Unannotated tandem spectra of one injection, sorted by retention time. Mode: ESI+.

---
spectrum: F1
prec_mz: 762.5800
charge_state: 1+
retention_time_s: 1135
masses: [125.0000, 184.0737, 185.0773, 186.0780, 187.0816]
heights: [31, 999, 419, 444, 96]

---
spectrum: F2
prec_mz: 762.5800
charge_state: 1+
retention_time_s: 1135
masses: [184.0340, 185.0669, 186.0640, 187.0375]
heights: [999, 459, 476, 94]

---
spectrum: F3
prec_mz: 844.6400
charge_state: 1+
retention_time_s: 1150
masses: [96.1264, 104.8806, 126.9518, 146.9819, 184.0733, 185.0760, 200.2322, 239.8458, 369.0266, 502.3274, 504.3489, 534.9036, 536.6400, 594.0820, 601.5248, 602.6125, 623.5042]
heights: [41, 41, 38, 176, 999, 75, 45, 42, 40, 57, 58, 41, 52, 43, 108, 47, 72]

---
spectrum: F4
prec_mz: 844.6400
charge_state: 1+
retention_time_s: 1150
masses: [184.1178, 343.1585, 502.4362, 503.7675, 661.5875, 781.7560, 784.6790, 785.6210, 786.6783, 806.6271, 807.5773, 808.6352, 812.7990, 826.9846]
heights: [47, 21, 47, 26, 36, 25, 67, 391, 999, 526, 88, 34, 21, 40]

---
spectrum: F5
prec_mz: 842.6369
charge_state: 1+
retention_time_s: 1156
masses: [126.0596, 128.8273, 146.9818, 184.0730, 205.7732, 214.1622, 261.9517, 289.2838, 301.6864, 323.2721, 324.0833, 495.9430, 513.2225, 529.1442, 530.2374, 535.6526, 637.5198, 659.5011, 740.5511, 783.4969, 805.1359, 832.1274]
heights: [39, 35, 456, 638, 37, 37, 38, 35, 37, 35, 38, 36, 39, 42, 40, 36, 228, 999, 45, 145, 42, 44]

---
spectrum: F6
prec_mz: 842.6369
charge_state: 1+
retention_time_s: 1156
masses: [659.7224, 782.6907, 783.6637, 784.7231]
heights: [128, 52, 999, 454]

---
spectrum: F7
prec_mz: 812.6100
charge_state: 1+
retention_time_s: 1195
masses: [184.0752, 185.0512, 752.6148, 753.5772]
heights: [999, 158, 155, 61]

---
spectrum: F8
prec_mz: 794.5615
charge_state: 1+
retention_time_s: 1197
masses: [184.0648, 611.5322, 734.8541, 735.5286]
heights: [177, 201, 60, 999]

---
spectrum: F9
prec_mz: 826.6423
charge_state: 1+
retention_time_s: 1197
masses: [120.8872, 184.0737, 230.1083, 274.2443, 298.1279, 330.7190, 353.2995, 357.0631, 358.3107, 405.2662, 414.0114]
heights: [39, 999, 45, 51, 53, 63, 41, 45, 52, 47, 49]

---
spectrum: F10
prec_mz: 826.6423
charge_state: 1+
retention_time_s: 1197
masses: [184.1034, 266.1822, 406.2958, 452.4976, 462.4952, 463.4874, 464.3553, 480.2842, 526.4315, 544.3824, 546.4999, 559.6946, 579.4794, 587.3242, 641.7881, 731.7164, 739.5682, 764.5763, 766.5633, 767.5780, 768.6542, 774.6355, 775.7181, 783.6396, 794.7023, 795.8369, 808.9224, 809.6602]
heights: [225, 57, 52, 79, 83, 69, 86, 47, 50, 47, 53, 115, 48, 53, 205, 73, 51, 44, 97, 999, 698, 54, 47, 100, 233, 152, 87, 187]

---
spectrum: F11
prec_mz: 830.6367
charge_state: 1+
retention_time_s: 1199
masses: [146.9820, 148.9583, 184.0736, 185.0788, 187.1473, 224.0912, 336.6868, 408.1316, 462.7353, 543.5500, 607.4891, 633.1163, 646.5574, 647.4283, 647.5642, 717.9226, 771.5562]
heights: [332, 45, 941, 72, 46, 44, 55, 51, 55, 57, 73, 46, 129, 229, 999, 54, 244]

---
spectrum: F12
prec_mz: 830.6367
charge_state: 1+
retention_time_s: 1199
masses: [184.0623, 504.3799, 647.4958, 770.7017, 771.5367, 772.7292, 790.6547, 791.6664, 794.6634, 812.9076, 813.6872]
heights: [29, 30, 138, 73, 999, 292, 34, 23, 34, 23, 31]

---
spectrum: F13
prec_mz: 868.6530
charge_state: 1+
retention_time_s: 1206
masses: [464.4401, 478.4581, 490.4848, 554.4899, 611.6284, 736.7554, 783.5828, 808.5855, 809.7662, 810.7542, 811.4252, 818.7673, 832.8613, 850.9057]
heights: [32, 20, 95, 38, 25, 22, 26, 70, 88, 999, 26, 52, 23, 20]

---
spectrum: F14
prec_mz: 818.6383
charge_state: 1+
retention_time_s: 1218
masses: [184.1124, 478.3598, 504.4255, 506.3729, 552.4089, 677.0065, 690.0196, 758.6521, 759.5235, 760.6096, 801.7006, 818.6364]
heights: [211, 37, 44, 24, 23, 21, 53, 103, 659, 999, 41, 30]

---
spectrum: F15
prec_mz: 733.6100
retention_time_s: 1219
masses: [184.0734, 185.0770, 186.0778]
heights: [999, 264, 104]

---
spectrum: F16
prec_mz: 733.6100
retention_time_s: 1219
masses: [184.1064, 185.0806, 186.0766, 715.6971]
heights: [999, 277, 96, 164]

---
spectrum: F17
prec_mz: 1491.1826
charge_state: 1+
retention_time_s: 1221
masses: [713.7299, 731.6808, 732.6780, 745.7140, 746.7132, 760.6738, 761.6822, 774.7264, 775.6924, 943.7434, 944.7367, 1433.1384]
heights: [21, 570, 375, 34, 21, 791, 532, 91, 68, 999, 796, 23]

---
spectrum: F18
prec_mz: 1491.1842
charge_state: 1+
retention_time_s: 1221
masses: [713.7452, 731.7058, 745.6923, 760.6551, 774.6848, 943.7280]
heights: [21, 493, 35, 778, 93, 999]

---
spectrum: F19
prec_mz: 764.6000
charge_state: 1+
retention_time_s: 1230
masses: [124.9999, 184.0735, 185.0771, 186.0778, 187.0813]
heights: [28, 999, 413, 416, 87]

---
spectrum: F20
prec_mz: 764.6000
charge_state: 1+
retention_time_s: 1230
masses: [184.0452, 185.0282, 186.0272, 187.0358, 623.6924, 721.5975]
heights: [999, 417, 460, 85, 28, 37]

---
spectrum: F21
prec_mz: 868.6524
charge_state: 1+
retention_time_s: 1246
masses: [464.4081, 502.4374, 504.4520, 506.4376, 584.4371, 808.6226, 809.5880, 810.6466, 850.6799]
heights: [31, 47, 26, 34, 22, 107, 244, 999, 21]

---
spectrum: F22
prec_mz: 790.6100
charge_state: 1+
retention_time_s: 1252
masses: [125.0000, 184.0735, 185.0770, 186.0778, 187.0813]
heights: [40, 999, 414, 397, 94]

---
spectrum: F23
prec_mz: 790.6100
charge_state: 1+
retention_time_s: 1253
masses: [184.0614, 185.0800, 186.0603, 187.0419]
heights: [999, 420, 343, 60]

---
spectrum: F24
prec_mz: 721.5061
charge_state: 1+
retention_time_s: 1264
masses: [184.1763, 185.1436, 236.0862, 281.2437, 317.1932, 367.9594, 393.2139, 395.2122, 459.3722, 463.3644, 464.5685, 492.4523, 527.2189, 533.3774, 570.0048, 575.7275, 580.5964, 591.6055, 596.7665, 597.6598, 617.3873, 635.6964, 661.4744, 662.1422, 663.6178, 694.5876, 704.0502, 704.8289]
heights: [999, 148, 44, 40, 32, 58, 55, 29, 49, 43, 37, 44, 32, 32, 33, 62, 74, 51, 59, 117, 160, 28, 29, 29, 40, 27, 87, 44]

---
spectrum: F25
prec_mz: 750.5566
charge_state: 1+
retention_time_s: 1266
masses: [124.9998, 146.9819, 184.0736, 185.0771, 186.0778, 387.2892, 604.5388, 626.5200]
heights: [32, 114, 999, 249, 80, 56, 33, 49]

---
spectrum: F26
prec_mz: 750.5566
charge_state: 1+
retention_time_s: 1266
masses: [184.0460, 185.0529, 186.1088, 359.3598, 364.2333, 387.3157, 390.2692, 392.2487, 603.7582, 604.5956, 625.5687, 626.5400, 663.4706, 706.5330, 707.5751, 732.6210]
heights: [999, 180, 27, 23, 195, 82, 53, 76, 23, 22, 871, 575, 86, 44, 68, 52]

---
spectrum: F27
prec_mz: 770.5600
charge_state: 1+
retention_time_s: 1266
masses: [91.0537, 95.0851, 109.1010, 119.0854, 146.9819, 184.0735, 185.0776, 203.1797, 341.3058, 342.3088, 343.3116, 565.5196, 587.5013, 627.5278, 628.5324, 629.5427, 711.4952]
heights: [21, 40, 26, 29, 551, 999, 54, 20, 104, 148, 62, 256, 291, 23, 27, 258, 104]

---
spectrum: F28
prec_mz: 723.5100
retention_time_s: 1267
masses: [184.0819, 186.0602, 377.0942, 392.2844, 424.2897, 493.4158, 500.3364, 576.3448, 577.5139, 582.6885, 593.6428, 598.5662, 599.4933, 603.7245, 607.4775, 608.4792, 609.5803, 625.5899, 635.5234, 663.4422, 664.4633, 666.2711, 679.5875, 680.6300, 695.5690, 704.6335, 705.6005, 706.6318]
heights: [248, 64, 50, 37, 49, 45, 44, 55, 59, 42, 63, 220, 999, 77, 57, 55, 44, 517, 51, 469, 829, 37, 99, 45, 37, 59, 228, 123]

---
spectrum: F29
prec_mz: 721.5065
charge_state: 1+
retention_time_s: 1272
masses: [184.0734, 185.0771, 186.0778]
heights: [999, 272, 163]

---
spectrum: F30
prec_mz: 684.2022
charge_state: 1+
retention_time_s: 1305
masses: [147.0659, 149.0451, 167.0555, 207.0328, 209.0125, 221.0848, 223.0641, 225.0434, 239.0953, 266.2847, 266.9994, 281.0515, 285.0099, 292.3004, 295.1033, 299.0623, 324.9868, 341.0184, 355.0708, 359.0290, 400.9855, 415.0374, 418.9956, 429.0892, 475.0041, 489.0560]
heights: [74, 326, 50, 85, 25, 472, 71, 313, 169, 289, 105, 197, 243, 42, 24, 148, 36, 999, 675, 895, 168, 36, 67, 309, 73, 22]

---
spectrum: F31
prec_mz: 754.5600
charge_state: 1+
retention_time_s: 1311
masses: [361.3060, 362.2957, 363.2951, 392.3286, 393.3350, 394.3218, 613.5747, 695.6415, 735.6399, 736.6470]
heights: [156, 252, 145, 651, 999, 495, 24, 30, 117, 384]

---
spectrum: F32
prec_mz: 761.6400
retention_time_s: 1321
masses: [184.0740, 185.0608, 186.0589, 742.7623, 743.7239]
heights: [999, 227, 90, 62, 171]

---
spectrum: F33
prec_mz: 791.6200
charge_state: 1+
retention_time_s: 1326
masses: [124.9999, 184.0735, 185.0770, 186.0778]
heights: [35, 999, 275, 163]

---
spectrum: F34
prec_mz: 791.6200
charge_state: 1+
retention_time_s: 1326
masses: [184.0475, 185.0726, 186.0774]
heights: [999, 270, 119]

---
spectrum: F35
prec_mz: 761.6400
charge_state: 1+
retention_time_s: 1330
masses: [184.0570, 185.0999, 186.0771, 742.8391, 743.7662]
heights: [999, 259, 91, 45, 147]

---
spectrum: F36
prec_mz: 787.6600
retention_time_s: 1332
masses: [184.0562, 185.0925, 186.0960, 768.8165, 769.7514]
heights: [999, 242, 58, 59, 166]

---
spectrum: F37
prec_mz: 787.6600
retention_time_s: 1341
masses: [184.0689, 185.0251, 186.1179, 663.6080, 768.7080, 769.6779]
heights: [999, 208, 50, 37, 84, 137]

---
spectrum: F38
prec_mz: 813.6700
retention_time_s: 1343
masses: [184.0054, 185.0636, 186.0832, 753.7420, 754.7000, 794.7718, 795.7639]
heights: [999, 196, 53, 49, 28, 130, 149]

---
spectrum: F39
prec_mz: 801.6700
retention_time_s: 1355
masses: [184.0550, 185.0482, 186.0765, 782.7411, 783.7642]
heights: [999, 161, 23, 200, 65]

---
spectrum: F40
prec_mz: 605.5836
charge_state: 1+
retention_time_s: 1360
masses: [299.3030, 300.2521, 346.3736, 517.5583, 569.7603, 570.6486, 586.7380, 587.9886, 588.6539]
heights: [842, 36, 723, 42, 76, 999, 35, 103, 990]

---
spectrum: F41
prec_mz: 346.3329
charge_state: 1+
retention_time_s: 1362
masses: [81.1168, 82.0786, 87.0782, 97.1345, 99.0917, 101.1315, 107.1055, 109.1367, 111.1033, 112.1379, 114.1256, 121.0932, 123.1004, 124.1431, 135.0877, 138.1730, 139.1361, 149.0719, 150.1843, 163.1787, 212.2581, 253.3025, 254.2979, 271.3373, 272.3336, 290.3349, 328.2888, 329.2732]
heights: [87, 42, 25, 108, 48, 27, 50, 33, 76, 26, 29, 214, 44, 31, 248, 24, 35, 148, 57, 47, 33, 94, 535, 135, 999, 73, 52, 44]

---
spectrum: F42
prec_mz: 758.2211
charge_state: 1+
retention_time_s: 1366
masses: [124.9997, 147.0658, 149.0450, 167.0556, 184.0735, 185.0770, 207.0325, 221.0846, 223.0641, 225.0432, 239.0951, 266.9994, 281.0513, 285.0097, 295.1026, 299.0620, 326.9661, 341.0181, 344.9770, 355.0704, 359.0287, 400.9859, 415.0371, 429.0887, 460.9511, 475.0037, 503.1075]
heights: [25, 108, 472, 63, 999, 23, 54, 352, 29, 225, 126, 47, 734, 105, 21, 583, 84, 488, 132, 350, 426, 36, 428, 123, 21, 54, 30]

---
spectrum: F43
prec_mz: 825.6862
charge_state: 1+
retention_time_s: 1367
masses: [184.0319, 185.0999, 641.6975, 642.6284, 764.6819, 765.6733, 766.6444, 796.4214, 807.7107, 825.6772]
heights: [999, 27, 21, 43, 46, 294, 529, 24, 238, 169]

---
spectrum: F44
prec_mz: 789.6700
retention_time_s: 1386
masses: [184.0165, 185.0276, 186.0224, 643.7401, 664.6461, 665.7383, 731.6583, 770.6664, 771.7120]
heights: [999, 207, 44, 24, 20, 61, 28, 75, 153]

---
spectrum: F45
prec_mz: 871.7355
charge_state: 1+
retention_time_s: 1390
masses: [384.2493, 522.8523, 538.6744, 587.2960, 590.6309, 597.5312, 615.7157, 633.2520, 686.8524, 687.6220, 688.6079, 689.7197, 705.3548, 766.5934, 776.6597, 781.8296, 783.4406, 809.8329, 811.7047, 812.7075, 813.7831, 825.7523, 831.3608, 835.7943, 836.9001, 841.6924, 853.7480, 854.6819]
heights: [25, 25, 27, 42, 24, 107, 80, 122, 34, 94, 999, 121, 27, 29, 42, 24, 45, 35, 243, 804, 295, 51, 41, 127, 99, 28, 339, 122]

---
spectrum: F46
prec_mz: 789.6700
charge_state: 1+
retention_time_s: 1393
masses: [184.0683, 185.0392, 186.0550, 770.7640, 771.7389]
heights: [999, 164, 30, 171, 57]

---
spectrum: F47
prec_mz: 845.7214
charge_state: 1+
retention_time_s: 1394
masses: [184.1426, 460.5298, 487.3234, 521.2438, 530.6604, 543.4608, 545.3234, 589.5231, 606.5411, 607.4858, 630.7527, 637.3743, 662.7385, 683.7868, 694.5594, 785.8185, 786.7553, 788.1223, 789.4194, 804.0598, 809.8369, 810.8057, 814.5582, 816.1005, 816.7648, 827.7629, 836.5209, 837.2941]
heights: [784, 90, 77, 117, 326, 95, 68, 132, 69, 402, 218, 117, 348, 88, 73, 76, 136, 135, 100, 86, 215, 138, 91, 97, 323, 999, 568, 337]

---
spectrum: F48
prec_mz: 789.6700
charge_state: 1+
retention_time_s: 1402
masses: [184.0583, 185.0481, 186.0749, 770.7339, 771.7826]
heights: [999, 182, 28, 151, 96]

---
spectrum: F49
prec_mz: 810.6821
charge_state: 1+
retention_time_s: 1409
masses: [104.1071, 124.9999, 146.9820, 184.0736, 185.0778, 262.2535, 264.2687, 278.2840, 283.2645, 317.2083, 587.5923, 626.5847, 627.5892, 750.5776, 751.5820]
heights: [21, 39, 238, 999, 36, 38, 53, 36, 37, 24, 24, 966, 928, 400, 401]

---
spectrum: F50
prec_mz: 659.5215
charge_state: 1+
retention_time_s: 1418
masses: [355.2768, 377.2684, 405.3661, 431.2779, 433.3553, 459.3723, 465.4165, 487.3969, 493.5205, 515.4275, 659.5299]
heights: [64, 443, 29, 21, 20, 48, 92, 624, 73, 377, 999]

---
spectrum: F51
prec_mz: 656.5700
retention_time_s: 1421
masses: [284.2205, 355.2979, 356.3007, 357.3027, 383.2966, 384.3220, 385.3351, 410.3925, 411.3517, 412.4303, 413.4253, 437.3911, 438.4042, 439.3687, 441.4816, 465.3960, 466.4334, 467.3964, 469.4681, 493.4810, 494.4442, 495.4279, 522.6183, 523.5067, 620.6445, 638.0712, 638.6861, 639.5486]
heights: [36, 513, 999, 686, 66, 78, 64, 70, 82, 40, 34, 36, 175, 206, 36, 160, 560, 747, 36, 65, 285, 512, 43, 99, 70, 47, 578, 496]

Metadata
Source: Homo sapiens
MS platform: LTQ Velos ETD
Study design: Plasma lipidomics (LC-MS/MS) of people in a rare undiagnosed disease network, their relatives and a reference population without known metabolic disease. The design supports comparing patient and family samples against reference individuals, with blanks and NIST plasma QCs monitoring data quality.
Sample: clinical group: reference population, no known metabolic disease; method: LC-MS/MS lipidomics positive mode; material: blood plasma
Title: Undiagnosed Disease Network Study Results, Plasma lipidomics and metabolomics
